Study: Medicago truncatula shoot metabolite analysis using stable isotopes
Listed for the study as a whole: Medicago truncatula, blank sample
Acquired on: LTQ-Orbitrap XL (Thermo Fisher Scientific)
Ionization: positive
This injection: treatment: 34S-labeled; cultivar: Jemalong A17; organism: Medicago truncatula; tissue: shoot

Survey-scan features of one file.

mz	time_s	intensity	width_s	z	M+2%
256.139	735	1.3e5	9	-	-
136.076	735	1.2e5	9	-	-
241.155	736	7.3e5	37	-	-
297.058	738	3.4e5	10	1	-
275.076	738	3.3e5	8	-	-
113.023	738	1.3e5	8	-	-
301.103	738	1.2e5	8	-	-
532.187	738	1.2e5	14	1	-
195.088	740	4.6e5	31	-	-
125.986	740	3.4e5	55	-	-
215.066	740	3.4e5	12	1	-
167.013	740	3.0e5	92	-	-
237.048	740	1.1e5	10	-	-
232.093	740	1.1e5	10	-	-
171.149	742	4.4e5	77	-	-
346.161	742	2.1e5	8	-	-
176.092	744	3.0e5	10	-	-
391.284	746	5.6e5	1746	1	-
138.091	746	4.6e5	6	1	-
384.223	746	1.2e5	10	-	-
264.034	748	1.3e5	9	-	-
767.245	748	1.1e5	7	-	-
121.065	750	5.3e5	9	1	-
664.230	750	2.9e5	28	1	-
145.050	750	2.6e5	71	-	-
136.062	752	1.2e5	7	-	-
166.072	752	1.1e5	8	-	-
669.185	752	1.0e5	28	1	-
305.087	756	2.6e5	8	-	-
237.087	756	2.4e5	10	1	-
327.069	756	1.5e5	8	-	-
337.081	758	1.4e5	14	1	-
666.245	760	4.3e5	8	1	-
649.219	760	3.6e5	8	1	-
166.554	760	3.0e5	14	2	-
671.201	760	2.1e5	8	1	-
344.086	760	1.2e5	10	2	-
527.231	760	1.1e5	8	-	-
291.084	760	1.0e5	12	-	-
388.181	762	3.2e5	8	1	-
393.137	762	1.7e5	8	1	-
232.980	762	1.4e5	132	-	-
371.155	762	1.2e5	8	-	-
322.097	764	5.0e5	10	-	-
645.182	764	2.5e5	8	-	-
217.107	764	2.0e5	14	-	-
348.129	764	1.3e5	8	-	-
203.139	766	1.9e5	8	-	-
239.103	766	1.4e5	8	-	-
267.098	768	3.1e5	8	-	-
190.071	770	1.8e5	10	-	-
152.057	772	1.4e5	10	-	-
189.123	772	1.1e5	8	-	-
298.186	776	3.1e5	8	1	-
258.145	776	2.8e5	8	1	-
284.134	778	2.9e5	12	1	-
296.170	778	2.0e5	28	1	-
289.089	778	1.5e5	12	-	-
273.095	780	4.8e5	28	1	-
468.154	780	3.2e5	8	1	-
381.187	780	3.0e5	16	1	-
168.088	782	5.2e5	8	-	-
261.145	782	2.9e5	10	1	-
195.088	784	4.5e5	39	-	-
268.139	784	4.3e5	28	1	-
240.134	784	3.4e5	10	1	-
216.087	784	1.1e5	12	-	-
251.113	784	9.9e4	28	-	-
237.087	786	5.3e5	10	1	-
160.108	786	3.6e5	8	-	-
203.139	788	3.4e5	9	1	-
314.182	788	1.0e5	15	1	-
175.087	790	1.4e5	9	-	-
189.123	793	3.1e5	9	1	-
272.124	793	1.9e5	18	1	-
282.155	795	6.4e5	15	1	-
287.110	795	2.4e5	17	1	-
196.154	795	1.5e5	12	-	-
229.107	795	1.2e5	15	-	-
151.097	795	1.2e5	16	-	-
133.061	797	7.1e5	27	-	-
798.288	797	2.8e5	14	1	8
781.261	797	2.4e5	16	1	7
402.197	797	2.0e5	9	1	-
803.243	797	1.2e5	16	1	10
410.108	797	1.2e5	12	2	-
328.083	799	2.0e5	9	-	-
144.048	799	1.6e5	9	-	-
307.122	799	1.1e5	9	-	-
348.129	800	2.3e5	9	1	-
174.055	800	1.8e5	7	-	-
320.109	802	2.9e5	9	1	-
181.073	802	1.4e5	9	2	-
194.118	802	1.1e5	21	-	-
298.150	804	1.8e5	12	1	-
206.102	804	1.1e5	8	-	-
146.081	806	1.3e5	190	-	-
322.129	808	2.6e5	8	-	-
470.031	811	1.2e5	12	1	-
151.549	813	5.1e5	6	2	-
310.186	813	3.0e5	10	1	-
312.202	813	1.4e5	10	1	-
289.126	814	7.3e5	16	1	-
160.555	814	7.2e5	10	2	-
267.144	814	6.5e5	18	1	-
375.160	814	1.4e5	9	2	-
264.104	814	1.2e5	14	2	-
324.060	814	1.1e5	16	1	-
467.210	816	5.4e5	7	1	-
163.060	816	5.3e5	14	1	-
172.063	816	4.7e5	11	2	-
307.070	816	4.6e5	14	1	-
529.181	816	4.5e5	7	1	-
145.050	816	3.1e5	20	1	-
498.140	816	2.8e5	7	1	-
546.171	816	2.4e5	7	1	-
469.187	816	1.9e5	7	-	-
322.035	816	1.7e5	11	-	-
489.193	816	1.4e5	7	-	-
267.082	816	1.1e5	11	-	-
313.087	816	1.1e5	11	-	-
285.083	818	3.2e5	9	1	-
413.266	818	1.1e5	174	-	-
195.088	820	4.5e5	28	-	-
284.171	822	3.3e5	20	1	-
105.091	822	2.6e5	18	-	-
364.123	822	2.3e5	14	-	-
190.071	822	1.3e5	12	-	-
133.061	826	7.0e5	30	-	-
167.013	826	3.8e5	19	-	-
458.160	826	2.2e5	12	1	100
298.150	826	1.3e5	14	1	-
305.121	828	4.8e5	13	-	-
171.149	828	4.6e5	71	-	-
328.197	828	4.5e5	13	1	-
300.165	828	2.1e5	11	1	-
100.112	828	2.1e5	11	-	-
319.136	828	1.0e5	15	-	-
153.041	830	5.6e5	11	1	-
300.108	830	4.6e5	15	1	-
269.088	830	4.2e5	11	1	-
383.131	830	3.5e5	11	1	-
158.081	830	3.2e5	9	-	-
372.129	830	2.6e5	9	-	-
320.134	830	2.2e5	9	1	-
342.116	830	2.1e5	9	1	-
438.143	830	2.0e5	9	1	-
211.071	830	1.9e5	15	1	-
138.055	830	1.4e5	15	1	-
217.155	832	3.0e5	9	1	-
291.070	832	1.8e5	11	-	-
275.110	835	6.1e5	20	1	-
298.186	835	4.8e5	15	1	-
270.155	835	4.0e5	20	1	-
166.555	835	1.3e5	20	2	-
306.120	835	1.0e5	11	2	-
167.013	837	3.3e5	28	-	-
286.140	839	2.9e5	15	1	-
263.086	839	2.9e5	11	1	-
261.090	839	1.4e5	11	1	-
372.150	839	1.2e5	11	-	-
354.176	841	1.6e5	9	-	-
328.160	841	1.3e5	13	-	-
308.134	843	3.5e5	11	1	-
313.090	843	1.8e5	11	1	-
297.108	850	1.5e5	11	1	-
399.186	850	1.3e5	11	-	-
312.129	852	6.9e5	10	1	-
317.084	852	2.3e5	10	1	-
249.061	852	1.5e5	10	-	-
263.096	852	1.4e5	10	-	-
160.555	852	1.1e5	10	-	-
151.549	852	1.1e5	10	-	-
245.100	852	9.9e4	10	-	-
144.048	854	5.5e5	10	-	-
166.086	854	4.5e5	29	-	-
342.140	854	2.0e5	10	-	-
347.095	854	1.1e5	10	-	-
333.514	854	1.1e5	8	-	-
325.149	854	1.0e5	8	-	-
163.097	854	1.0e5	10	-	-
195.088	856	4.5e5	28	-	-
327.069	856	3.5e5	12	1	-
102.034	856	3.1e5	50	-	-
186.956	856	1.9e5	66	-	-
320.109	856	1.8e5	10	-	-
281.113	856	1.2e5	10	-	-
247.091	858	2.7e5	8	1	-
305.087	858	2.3e5	10	1	-
391.087	858	1.9e5	12	1	-
245.096	858	1.3e5	8	-	-
438.143	860	1.2e5	10	-	-
279.091	862	3.2e5	8	1	-
386.166	862	1.3e5	12	1	-
185.544	864	2.4e5	10	2	-
181.073	864	2.3e5	8	2	-
273.097	864	2.2e5	10	1	-
111.044	864	2.1e5	10	-	-
336.165	864	2.0e5	10	1	-
255.086	864	1.7e5	10	-	-
